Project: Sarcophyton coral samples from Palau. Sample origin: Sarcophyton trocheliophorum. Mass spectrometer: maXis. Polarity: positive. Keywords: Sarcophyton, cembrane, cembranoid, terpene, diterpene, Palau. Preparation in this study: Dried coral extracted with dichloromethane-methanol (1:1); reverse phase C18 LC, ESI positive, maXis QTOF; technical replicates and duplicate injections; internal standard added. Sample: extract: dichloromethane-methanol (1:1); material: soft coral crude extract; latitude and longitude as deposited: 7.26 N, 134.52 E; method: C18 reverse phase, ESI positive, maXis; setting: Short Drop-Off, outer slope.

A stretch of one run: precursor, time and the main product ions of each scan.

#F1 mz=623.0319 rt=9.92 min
-----
331.9442 | 9.5
393.9627 | 19.4
413.9708 | 12.5
415.9662 | 11.3
455.9818 | 16.8
475.9895 | 18.7
477.9849 | 35.4
540.0035 | 86.4
558.0149 | 26.5
623.0317 | 100.0
-----

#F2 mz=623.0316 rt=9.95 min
-----
393.9635 | 19.9
413.9702 | 12.3
415.9665 | 11.5
455.9824 | 17.0
475.9897 | 19.5
477.9862 | 32.1
540.0040 | 84.3
541.0073 | 10.9
558.0163 | 27.8
623.0314 | 100.0
-----

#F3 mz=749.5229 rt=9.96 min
-----
175.1252 | 4.0
184.0519 | 16.4
226.9279 | 4.4
237.0990 | 4.1
428.3624 | 5.5
493.2687 | 5.7
497.3022 | 14.0
498.3056 | 5.1
747.5522 | 4.3
749.5215 | 100.0
-----

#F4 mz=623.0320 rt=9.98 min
-----
331.9430 | 8.5
393.9628 | 18.5
413.9711 | 12.2
415.9661 | 11.3
455.9828 | 13.7
475.9890 | 17.0
477.9854 | 30.5
540.0040 | 82.6
558.0145 | 27.8
623.0318 | 100.0
-----

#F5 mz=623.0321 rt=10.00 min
-----
393.9644 | 14.6
413.9716 | 10.4
415.9663 | 10.1
455.9825 | 18.0
475.9909 | 16.3
477.9846 | 26.1
540.0038 | 75.7
541.0063 | 9.6
558.0145 | 25.7
623.0320 | 100.0
-----

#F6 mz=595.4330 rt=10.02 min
-----
281.2529 | 3.2
310.3006 | 3.8
325.2016 | 3.3
339.1850 | 5.7
341.2016 | 3.8
592.6720 | 10.3
593.4104 | 3.6
593.4500 | 4.0
593.6779 | 6.9
595.4330 | 100.0
-----

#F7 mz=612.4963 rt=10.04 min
-----
179.0493 | 0.7
181.0624 | 0.8
195.1548 | 0.8
282.2675 | 1.4
346.2692 | 1.1
357.1928 | 0.8
609.4280 | 0.9
609.6727 | 1.5
610.6727 | 0.9
612.4965 | 100.0
-----

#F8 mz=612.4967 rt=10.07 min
-----
84.9946 | 7.6
133.0744 | 5.3
158.9393 | 6.0
179.0469 | 5.1
353.3826 | 4.7
359.2218 | 8.6
609.3347 | 9.0
609.4963 | 4.8
609.6676 | 8.7
612.4963 | 100.0
-----

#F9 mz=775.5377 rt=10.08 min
-----
184.0518 | 26.1
313.2648 | 3.5
438.1787 | 2.3
497.3056 | 12.5
498.3071 | 3.7
519.2910 | 5.9
612.4931 | 9.4
772.5586 | 5.8
773.6064 | 6.0
775.5371 | 100.0
-----

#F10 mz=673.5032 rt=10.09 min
-----
303.2225 | 8.4
317.2363 | 10.3
357.2302 | 91.7
358.2346 | 25.7
611.4672 | 5.8
613.4805 | 100.0
614.4863 | 43.7
615.4830 | 7.5
671.4813 | 5.3
673.5037 | 48.9
-----

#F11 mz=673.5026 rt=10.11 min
-----
303.2210 | 7.6
317.2347 | 11.9
355.2153 | 6.0
357.2322 | 90.7
358.2360 | 28.6
613.4814 | 100.0
614.4808 | 51.8
615.4927 | 7.5
671.4819 | 5.1
673.5012 | 39.0
-----

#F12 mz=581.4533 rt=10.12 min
-----
105.0438 | 10.5
107.0582 | 9.5
159.0932 | 11.6
227.1614 | 8.5
323.1891 | 12.2
325.2038 | 81.0
326.2065 | 17.5
578.4499 | 35.7
579.4395 | 36.3
581.4522 | 100.0
-----

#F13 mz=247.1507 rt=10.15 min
-----
108.0333 | 5.1
124.0599 | 100.0
125.0541 | 5.1
135.9462 | 9.5
148.0642 | 30.4
165.0908 | 12.2
-----

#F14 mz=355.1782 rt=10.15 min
-----
95.0538 | 6.6
184.8750 | 6.0
193.0675 | 5.9
217.1043 | 6.5
235.0790 | 5.7
237.0965 | 6.5
243.1227 | 5.4
295.1060 | 5.1
353.1628 | 14.1
355.1797 | 100.0
-----

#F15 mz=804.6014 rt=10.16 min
-----
226.9378 | 3.7
576.4995 | 12.8
577.5025 | 4.9
583.2481 | 4.2
735.5148 | 3.8
801.5774 | 6.8
801.6509 | 4.9
802.5693 | 3.5
802.6404 | 2.8
804.6001 | 100.0
-----

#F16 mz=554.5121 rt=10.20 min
-----
95.0538 | 9.7
252.2158 | 38.0
266.2688 | 26.2
284.2810 | 38.1
518.4914 | 53.8
519.4948 | 29.3
536.5004 | 100.0
537.5024 | 40.8
551.6309 | 16.8
552.6276 | 12.8
-----

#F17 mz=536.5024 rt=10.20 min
-----
94.0342 | 2.3
250.2375 | 10.9
256.2482 | 3.4
262.2385 | 100.0
263.2414 | 19.9
280.2505 | 19.4
281.2561 | 3.4
282.2672 | 2.4
518.4901 | 3.3
-----

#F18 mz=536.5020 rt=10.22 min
-----
94.0337 | 3.0
250.2378 | 7.6
256.2486 | 3.9
262.2388 | 100.0
263.2419 | 21.4
280.2505 | 18.5
281.2540 | 4.2
518.4908 | 3.1
-----

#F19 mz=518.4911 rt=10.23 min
-----
94.0337 | 2.8
95.0538 | 2.0
250.2383 | 7.6
256.2501 | 4.3
262.2390 | 100.0
263.2419 | 23.6
264.2450 | 3.4
280.2512 | 20.4
281.2527 | 4.0
-----

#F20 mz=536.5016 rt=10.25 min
-----
94.0336 | 4.4
250.2379 | 7.4
256.2487 | 3.0
262.2389 | 100.0
263.2423 | 22.2
264.2519 | 2.5
280.2492 | 16.0
281.2540 | 3.4
282.2652 | 2.8
518.4896 | 2.3
-----

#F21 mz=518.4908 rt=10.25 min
-----
93.0394 | 5.0
94.0354 | 4.5
158.9395 | 3.7
219.1978 | 4.0
250.2405 | 8.8
262.2397 | 100.0
263.2429 | 25.5
280.2503 | 13.5
281.2549 | 6.7
515.3470 | 6.1
-----

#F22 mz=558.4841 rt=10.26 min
-----
90.9430 | 5.6
107.9361 | 4.0
123.0138 | 4.0
141.0772 | 4.0
196.0710 | 4.1
267.1024 | 4.7
301.1995 | 4.3
427.1950 | 5.7
555.4318 | 4.9
558.4836 | 100.0
-----

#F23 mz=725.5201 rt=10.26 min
-----
211.1869 | 1.0
314.2686 | 1.1
469.2729 | 15.5
470.2797 | 3.2
497.3066 | 9.8
498.3098 | 2.9
558.4850 | 3.4
559.4855 | 1.2
685.4305 | 1.9
725.5195 | 100.0
-----

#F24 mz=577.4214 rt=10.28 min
-----
107.0541 | 1.2
321.1707 | 10.2
322.1735 | 2.7
323.1924 | 1.5
339.1871 | 3.0
574.4424 | 1.1
574.5177 | 1.6
575.3887 | 2.1
575.4561 | 6.0
577.4218 | 100.0
-----

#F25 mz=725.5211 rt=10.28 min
-----
469.2718 | 14.3
470.2807 | 3.5
497.3057 | 7.0
558.4802 | 6.8
559.4902 | 5.1
685.4289 | 7.6
686.4374 | 5.2
722.4789 | 5.4
723.5528 | 3.7
725.5199 | 100.0
-----

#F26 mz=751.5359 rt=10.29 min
-----
313.2624 | 1.0
469.2726 | 4.0
470.2749 | 1.4
495.2907 | 4.9
496.2942 | 1.6
497.3071 | 9.8
498.3061 | 2.6
523.3220 | 1.8
749.5320 | 1.4
751.5362 | 100.0
-----

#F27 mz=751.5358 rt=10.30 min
-----
313.2603 | 1.4
469.2736 | 3.0
495.2883 | 6.6
496.2870 | 1.6
497.3052 | 13.8
498.3087 | 4.3
499.3083 | 0.9
523.3246 | 1.4
749.5126 | 1.0
751.5360 | 100.0
-----

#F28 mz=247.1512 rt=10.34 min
-----
107.0311 | 16.3
124.0605 | 100.0
125.0625 | 14.9
135.9449 | 12.1
145.9348 | 5.7
148.0638 | 31.4
149.0683 | 8.7
165.0897 | 9.3
232.8499 | 4.8
-----

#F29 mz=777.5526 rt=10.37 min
-----
184.0515 | 3.5
239.2232 | 1.3
313.2592 | 1.3
355.0624 | 1.5
497.3058 | 15.3
498.3086 | 3.5
521.3063 | 4.4
522.3020 | 1.6
775.5707 | 1.7
777.5518 | 100.0
-----

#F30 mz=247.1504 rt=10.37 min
-----
80.9139 | 5.1
83.0263 | 5.0
107.0292 | 4.0
119.9445 | 4.4
124.0597 | 100.0
125.0632 | 9.4
126.0623 | 4.0
148.0630 | 19.5
165.0905 | 11.0
189.0957 | 7.6
-----

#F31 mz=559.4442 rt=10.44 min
-----
203.0969 | 23.3
266.2682 | 4.0
284.2805 | 4.3
362.2528 | 3.8
459.3515 | 100.0
460.3531 | 34.9
461.3578 | 6.8
538.5170 | 7.7
539.5206 | 4.4
557.4500 | 14.0
-----

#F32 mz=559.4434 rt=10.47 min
-----
203.0962 | 19.7
266.2697 | 14.2
284.2840 | 11.5
285.2837 | 3.1
459.3516 | 100.0
460.3541 | 29.1
520.5086 | 4.1
538.5162 | 14.0
539.5273 | 8.6
557.4515 | 8.2
-----

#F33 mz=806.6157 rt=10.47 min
-----
803.6238 | 0.7
804.5866 | 0.6
806.6153 | 100.0
-----

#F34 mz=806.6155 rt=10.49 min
-----
806.6160 | 100.0
-----

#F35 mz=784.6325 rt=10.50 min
-----
259.2275 | 14.1
276.2556 | 100.0
277.2570 | 20.5
294.2692 | 10.2
328.3116 | 19.1
424.3736 | 16.5
586.5564 | 30.6
587.5591 | 15.4
588.5660 | 9.6
604.5665 | 22.0
-----

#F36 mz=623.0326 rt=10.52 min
-----
393.9633 | 16.2
413.9706 | 10.6
415.9641 | 13.4
455.9810 | 19.5
475.9887 | 19.2
477.9843 | 33.1
540.0049 | 97.9
541.0062 | 10.5
558.0156 | 29.2
623.0312 | 100.0
-----

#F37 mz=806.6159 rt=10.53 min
-----
113.0316 | 1.1
226.9342 | 1.4
279.1052 | 1.3
577.4206 | 1.3
802.6085 | 1.0
803.4697 | 1.1
803.5387 | 1.6
803.5901 | 1.5
804.6136 | 1.3
806.6144 | 100.0
-----

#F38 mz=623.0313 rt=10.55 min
-----
331.9449 | 10.2
393.9630 | 18.0
413.9722 | 10.7
415.9639 | 13.6
455.9822 | 19.1
475.9904 | 20.7
477.9846 | 33.3
540.0042 | 83.8
558.0142 | 29.5
623.0314 | 100.0
-----

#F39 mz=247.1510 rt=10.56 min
-----
83.0258 | 5.3
107.0340 | 10.1
124.0590 | 100.0
125.0628 | 6.5
145.9404 | 10.2
148.0613 | 22.0
163.9417 | 5.7
-----

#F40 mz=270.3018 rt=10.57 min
-----
107.0359 | 3.0
121.0385 | 3.2
156.1509 | 3.6
161.0408 | 3.4
186.2005 | 42.8
187.2043 | 7.8
226.2374 | 24.0
270.3015 | 100.0
-----

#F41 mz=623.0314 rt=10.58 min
-----
393.9632 | 20.3
413.9695 | 12.1
415.9669 | 14.1
455.9833 | 18.5
475.9907 | 20.1
477.9861 | 32.1
540.0040 | 93.0
541.0098 | 12.0
558.0122 | 24.0
623.0327 | 100.0
-----

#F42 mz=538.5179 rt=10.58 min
-----
252.2536 | 9.5
253.2579 | 2.0
256.2497 | 3.2
264.2545 | 100.0
265.2576 | 22.4
282.2667 | 18.2
283.2701 | 3.9
520.5013 | 2.9
536.6086 | 3.3
-----

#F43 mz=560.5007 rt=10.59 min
-----
97.0383 | 4.1
99.0139 | 4.2
125.0300 | 4.0
158.9415 | 8.5
204.0491 | 4.7
226.9366 | 5.2
255.0997 | 4.5
557.4423 | 6.6
558.4741 | 8.6
560.5022 | 100.0
-----

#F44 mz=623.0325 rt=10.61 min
-----
331.9432 | 8.8
393.9642 | 14.3
413.9723 | 8.9
415.9673 | 10.4
455.9820 | 11.3
475.9901 | 14.3
477.9867 | 24.2
540.0035 | 79.6
558.0128 | 24.3
623.0316 | 100.0
-----

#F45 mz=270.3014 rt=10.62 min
-----
97.0692 | 5.3
102.0981 | 3.4
114.1010 | 4.3
128.1150 | 5.6
184.1868 | 5.2
186.2020 | 33.6
187.2032 | 7.5
204.0430 | 6.8
226.2341 | 19.5
270.3019 | 100.0
-----

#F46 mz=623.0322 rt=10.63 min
-----
393.9664 | 13.4
413.9704 | 12.4
415.9652 | 10.4
455.9813 | 16.1
475.9891 | 18.2
477.9871 | 30.4
540.0045 | 79.1
541.0076 | 9.8
558.0155 | 28.6
623.0323 | 100.0
-----

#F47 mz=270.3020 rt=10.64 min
-----
86.0704 | 2.5
102.0975 | 2.8
156.1553 | 2.9
186.2011 | 32.4
187.2052 | 2.7
226.2357 | 22.5
230.1207 | 3.2
270.3015 | 100.0
-----

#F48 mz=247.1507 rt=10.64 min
-----
65.9952 | 4.7
107.0297 | 20.7
124.0591 | 100.0
135.9449 | 13.5
137.9620 | 5.7
148.0622 | 24.6
165.0930 | 8.5
-----

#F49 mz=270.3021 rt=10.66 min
-----
102.0971 | 3.9
186.2014 | 31.7
189.0925 | 2.7
204.0398 | 3.1
226.2360 | 23.8
227.2425 | 3.6
230.1220 | 3.6
254.2314 | 3.4
270.3021 | 100.0
-----

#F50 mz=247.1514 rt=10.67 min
-----
107.0308 | 4.9
114.9507 | 4.8
124.0599 | 100.0
125.0608 | 6.4
135.9471 | 9.4
145.9422 | 7.9
148.0263 | 6.4
148.0633 | 14.1
150.9327 | 4.3
165.0905 | 12.2
-----

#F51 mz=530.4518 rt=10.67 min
-----
158.9407 | 29.6
159.9460 | 5.4
226.9374 | 11.4
274.1999 | 70.3
275.2033 | 19.3
283.2517 | 7.3
312.1909 | 5.5
513.3818 | 4.4
527.4095 | 5.2
530.4514 | 100.0
-----

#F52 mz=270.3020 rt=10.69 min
-----
97.0711 | 2.3
102.0977 | 3.4
148.0650 | 4.3
184.1839 | 2.8
186.2006 | 34.0
187.2031 | 3.9
226.2357 | 8.7
270.3009 | 100.0
-----

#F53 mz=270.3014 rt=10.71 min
-----
102.0968 | 5.3
131.0585 | 2.6
148.0640 | 3.0
184.1860 | 3.5
186.2003 | 27.8
204.0444 | 2.8
226.2372 | 12.6
227.2380 | 2.7
268.2510 | 3.7
270.3009 | 100.0
-----

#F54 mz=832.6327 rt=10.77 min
-----
133.0772 | 1.3
158.9412 | 2.2
165.0696 | 1.3
239.1083 | 1.1
367.1730 | 1.3
829.5523 | 1.3
829.6180 | 1.7
830.5758 | 1.4
830.6577 | 1.9
832.6334 | 100.0
-----

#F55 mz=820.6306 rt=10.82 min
-----
224.1852 | 1.1
640.5722 | 0.6
753.5508 | 2.3
754.5539 | 1.1
817.6055 | 1.1
817.6630 | 0.7
818.6113 | 0.8
820.6303 | 100.0
-----

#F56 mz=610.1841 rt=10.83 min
-----
149.0198 | 11.6
221.0674 | 23.1
239.0788 | 39.1
266.9840 | 13.3
281.0388 | 12.3
284.9972 | 29.4
299.0508 | 30.2
355.0607 | 100.0
356.0618 | 35.4
357.0575 | 18.5
-----

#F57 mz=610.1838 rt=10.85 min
-----
149.0206 | 16.2
167.0328 | 15.1
221.0666 | 20.3
239.0795 | 34.6
266.9850 | 15.0
284.9961 | 34.4
299.0495 | 32.2
355.0606 | 100.0
356.0619 | 32.6
357.0599 | 18.9
-----

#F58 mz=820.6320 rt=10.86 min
-----
104.0755 | 3.5
158.9402 | 7.2
226.9349 | 4.0
379.1976 | 3.1
566.4647 | 3.6
586.5070 | 4.9
587.5095 | 2.9
757.5751 | 3.1
817.5839 | 3.0
820.6373 | 100.0
-----

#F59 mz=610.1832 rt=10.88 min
-----
149.0209 | 21.2
221.0669 | 25.9
239.0797 | 43.4
281.0376 | 17.6
284.9966 | 47.8
299.0503 | 39.6
355.0610 | 100.0
356.0611 | 39.0
357.0589 | 22.9
608.6641 | 15.5
-----

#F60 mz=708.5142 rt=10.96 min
-----
439.1986 | 11.5
495.2634 | 77.4
496.2662 | 24.0
551.3272 | 93.1
552.3301 | 41.1
607.3906 | 100.0
608.3945 | 38.4
609.3909 | 7.0
663.4562 | 81.2
664.4583 | 41.2
-----

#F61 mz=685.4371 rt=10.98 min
-----
685.4373 | 100.0
-----

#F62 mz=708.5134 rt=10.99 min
-----
439.1975 | 13.5
495.2628 | 81.6
496.2671 | 26.8
551.3269 | 100.0
552.3295 | 40.6
607.3907 | 100.0
608.3942 | 47.3
663.4551 | 80.8
664.4576 | 36.3
665.4609 | 8.5
-----

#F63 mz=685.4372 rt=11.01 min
-----
685.4368 | 100.0
-----

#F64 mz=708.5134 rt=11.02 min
-----
439.1977 | 14.3
495.2628 | 81.9
496.2656 | 28.2
551.3264 | 100.0
552.3295 | 34.4
607.3903 | 92.1
608.3937 | 40.2
609.3961 | 8.5
663.4539 | 72.8
664.4577 | 33.3
-----

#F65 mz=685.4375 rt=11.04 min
-----
685.4374 | 100.0
-----

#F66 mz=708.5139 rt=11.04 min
-----
439.1967 | 17.7
495.2632 | 88.5
496.2663 | 27.9
551.3273 | 100.0
552.3310 | 37.9
607.3908 | 97.1
608.3949 | 39.2
663.4549 | 68.8
664.4581 | 33.9
665.4609 | 8.4
-----

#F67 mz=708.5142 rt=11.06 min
-----
439.1999 | 20.4
495.2631 | 86.7
496.2673 | 31.2
551.3270 | 100.0
552.3301 | 29.8
553.3326 | 9.4
607.3917 | 85.4
608.3945 | 34.5
663.4554 | 69.8
664.4562 | 40.0
-----

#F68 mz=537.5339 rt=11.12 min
-----
281.2819 | 17.9
282.2663 | 100.0
283.2693 | 20.3
284.2719 | 2.0
299.2933 | 17.9
300.2980 | 3.4
537.5326 | 2.4
-----

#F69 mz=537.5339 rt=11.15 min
-----
281.2820 | 13.0
282.2660 | 100.0
283.2699 | 18.7
299.2936 | 14.4
300.2985 | 4.7
537.5349 | 4.1
-----

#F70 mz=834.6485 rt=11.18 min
-----
834.6470 | 100.0
-----

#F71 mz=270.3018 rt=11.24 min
-----
83.0510 | 3.5
102.0976 | 2.9
119.0565 | 2.1
158.1699 | 2.4
186.2010 | 30.7
204.0412 | 2.3
226.2359 | 11.0
227.2342 | 2.1
268.2549 | 3.4
270.3018 | 100.0
-----

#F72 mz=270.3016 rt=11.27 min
-----
97.0712 | 2.5
102.0964 | 4.4
184.1813 | 2.9
185.1964 | 2.1
186.2006 | 34.0
187.2043 | 6.1
204.0423 | 3.0
226.2380 | 9.8
254.2289 | 2.3
270.3015 | 100.0
-----

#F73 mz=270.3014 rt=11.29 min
-----
83.0513 | 2.9
86.0633 | 2.9
184.1829 | 2.3
186.2009 | 28.0
187.2056 | 3.9
226.2356 | 9.1
227.2390 | 3.2
230.1244 | 2.0
254.2321 | 2.5
270.3014 | 100.0
-----

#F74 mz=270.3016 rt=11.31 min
-----
102.0983 | 2.4
184.1858 | 5.2
186.2015 | 43.3
187.2027 | 3.8
226.2389 | 13.8
227.2395 | 3.5
230.1237 | 3.3
256.2511 | 2.5
268.2462 | 3.2
270.3014 | 100.0
-----

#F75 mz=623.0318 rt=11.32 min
-----
393.9649 | 20.6
413.9683 | 9.4
415.9605 | 8.6
455.9811 | 11.6
475.9918 | 14.5
477.9871 | 28.7
540.0045 | 88.0
541.0059 | 9.9
558.0129 | 23.4
623.0323 | 100.0
-----

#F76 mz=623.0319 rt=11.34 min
-----
393.9612 | 15.9
413.9717 | 8.9
415.9617 | 7.3
455.9854 | 13.7
475.9889 | 23.8
477.9873 | 31.1
540.0032 | 84.9
541.0076 | 11.4
558.0201 | 18.3
623.0332 | 100.0
-----

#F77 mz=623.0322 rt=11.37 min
-----
351.9532 | 7.1
393.9636 | 15.3
415.9646 | 10.3
455.9857 | 11.2
475.9912 | 18.4
477.9851 | 30.5
540.0026 | 69.0
541.0052 | 8.7
558.0164 | 26.3
623.0308 | 100.0
-----

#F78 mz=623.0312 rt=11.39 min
-----
331.9450 | 7.5
393.9616 | 16.8
413.9708 | 12.6
415.9662 | 8.2
455.9863 | 14.8
475.9896 | 12.0
477.9867 | 28.0
540.0054 | 92.2
558.0134 | 23.8
623.0330 | 100.0
-----

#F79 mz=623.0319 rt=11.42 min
-----
331.9436 | 9.4
393.9614 | 15.2
413.9702 | 7.9
415.9656 | 11.2
455.9854 | 12.2
475.9874 | 15.2
477.9877 | 23.9
540.0031 | 63.4
558.0161 | 26.0
623.0328 | 100.0
-----

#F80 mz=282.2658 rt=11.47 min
-----
69.0347 | 9.6
106.0340 | 5.7
163.0885 | 5.9
192.8527 | 6.9
210.8670 | 6.8
238.2357 | 15.4
238.8690 | 5.8
240.2521 | 100.0
256.8770 | 5.6
282.2657 | 23.6
-----

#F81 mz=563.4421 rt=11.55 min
-----
90.9448 | 6.3
158.9418 | 8.4
226.9327 | 8.3
282.2653 | 5.1
307.1890 | 11.0
560.3836 | 5.3
560.5168 | 32.9
561.3981 | 8.3
561.5212 | 8.6
563.4418 | 100.0
-----

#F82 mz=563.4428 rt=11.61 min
-----
158.9422 | 9.3
226.9335 | 12.6
282.2641 | 9.3
307.1947 | 12.2
310.2987 | 6.8
560.3765 | 4.6
560.5164 | 43.7
561.3608 | 7.6
561.5219 | 17.0
563.4409 | 100.0
-----

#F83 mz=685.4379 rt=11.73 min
-----
90.9454 | 3.7
209.0582 | 3.0
219.1902 | 3.1
314.1662 | 3.2
395.1949 | 2.8
614.5533 | 3.7
615.5427 | 4.7
683.5845 | 5.5
683.6391 | 3.2
685.4390 | 100.0
-----

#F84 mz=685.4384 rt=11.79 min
-----
81.0368 | 3.4
181.0575 | 3.4
369.1794 | 3.4
617.5119 | 19.0
618.5074 | 8.3
641.0176 | 3.3
683.3691 | 3.2
683.4476 | 3.1
683.6293 | 3.1
685.4378 | 100.0
-----

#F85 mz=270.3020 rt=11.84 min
-----
83.0524 | 2.6
86.0282 | 2.2
186.2014 | 34.4
187.2055 | 6.5
204.0391 | 4.0
226.2364 | 12.8
227.2396 | 2.2
254.2323 | 2.6
268.2492 | 3.6
270.3011 | 100.0
-----

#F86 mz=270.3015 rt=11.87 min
-----
69.0355 | 3.6
83.0514 | 4.2
102.0971 | 6.1
184.1846 | 4.0
186.2009 | 44.0
187.2072 | 6.0
204.0486 | 3.1
226.2360 | 23.3
227.2417 | 4.9
270.3023 | 100.0
-----

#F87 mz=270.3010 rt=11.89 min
-----
83.0516 | 2.1
102.0992 | 2.6
114.0979 | 2.3
184.1853 | 2.9
186.2021 | 34.9
187.1999 | 4.0
226.2348 | 15.5
227.2380 | 4.0
268.2466 | 4.6
270.3019 | 100.0
-----

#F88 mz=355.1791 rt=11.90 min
-----
90.9428 | 8.5
174.9708 | 5.3
234.0669 | 5.4
262.0753 | 4.9
285.1291 | 5.7
285.1522 | 5.3
339.1844 | 5.3
353.1658 | 7.9
355.1779 | 100.0
-----

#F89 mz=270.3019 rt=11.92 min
-----
83.0504 | 5.5
100.0805 | 2.6
102.0964 | 3.1
186.2015 | 32.9
204.0420 | 4.0
226.2343 | 17.5
227.2417 | 2.8
254.2318 | 3.0
268.2482 | 2.6
270.3018 | 100.0
-----

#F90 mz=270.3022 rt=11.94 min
-----
100.0444 | 2.3
102.9830 | 2.4
184.1856 | 2.9
186.2007 | 32.4
187.2050 | 4.6
226.2377 | 20.4
227.2435 | 5.5
230.1251 | 4.1
268.2553 | 2.4
270.3022 | 100.0
-----

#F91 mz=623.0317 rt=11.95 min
-----
351.9534 | 8.8
393.9646 | 21.1
413.9702 | 13.2
415.9652 | 11.4
455.9862 | 12.6
475.9886 | 27.1
477.9846 | 38.3
540.0064 | 78.6
558.0135 | 28.2
623.0316 | 100.0
-----

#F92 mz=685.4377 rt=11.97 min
-----
163.0488 | 4.8
293.1412 | 4.1
365.1872 | 5.5
617.5095 | 31.3
618.5206 | 20.1
682.3351 | 3.4
682.4249 | 3.5
683.4402 | 4.1
685.4362 | 100.0
-----

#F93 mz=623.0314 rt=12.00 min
-----
331.9409 | 9.3
351.9512 | 9.2
393.9630 | 15.8
455.9828 | 15.4
475.9871 | 21.1
477.9851 | 29.6
540.0040 | 84.2
541.0067 | 10.9
558.0147 | 21.2
623.0315 | 100.0
-----

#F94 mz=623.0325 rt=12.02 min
-----
331.9425 | 8.9
393.9618 | 14.2
413.9712 | 12.9
415.9664 | 7.9
455.9845 | 14.3
475.9898 | 13.1
477.9868 | 25.9
540.0043 | 75.6
558.0150 | 20.6
623.0348 | 100.0
-----

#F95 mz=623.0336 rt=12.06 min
-----
331.9430 | 7.6
393.9644 | 11.4
413.9703 | 9.4
415.9640 | 11.1
455.9853 | 15.5
475.9877 | 15.3
477.9875 | 31.5
540.0040 | 72.6
558.0175 | 26.8
623.0312 | 100.0
-----

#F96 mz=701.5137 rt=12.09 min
-----
97.0690 | 4.4
158.9417 | 11.5
226.9355 | 31.4
293.1243 | 100.0
294.1267 | 20.2
359.2855 | 8.7
362.9172 | 4.5
462.0807 | 3.3
699.5455 | 5.5
701.5148 | 80.8
-----

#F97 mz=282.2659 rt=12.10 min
-----
80.9165 | 12.3
93.0381 | 5.9
95.0529 | 5.9
97.0688 | 7.3
99.0483 | 6.3
111.0896 | 6.5
240.2528 | 100.0
241.2572 | 15.0
263.1556 | 7.0
282.2679 | 24.4
-----

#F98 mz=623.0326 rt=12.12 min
-----
393.9638 | 17.5
413.9698 | 13.0
415.9677 | 10.2
455.9824 | 18.3
475.9893 | 18.4
477.9848 | 34.0
540.0035 | 81.4
541.0090 | 9.5
558.0164 | 28.3
623.0327 | 100.0
-----

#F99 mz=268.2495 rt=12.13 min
-----
97.0717 | 5.9
102.0978 | 12.0
114.0982 | 5.3
137.1086 | 6.1
184.1806 | 6.0
186.2001 | 79.7
187.2054 | 6.6
226.2380 | 100.0
227.2369 | 18.2
268.2482 | 9.6
-----

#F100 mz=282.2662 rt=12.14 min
-----
86.0638 | 6.1
95.0549 | 5.1
97.0710 | 6.2
128.1159 | 6.4
142.1342 | 4.5
151.1229 | 6.2
186.1988 | 5.1
240.2532 | 100.0
241.2551 | 11.4
282.2656 | 24.7
-----
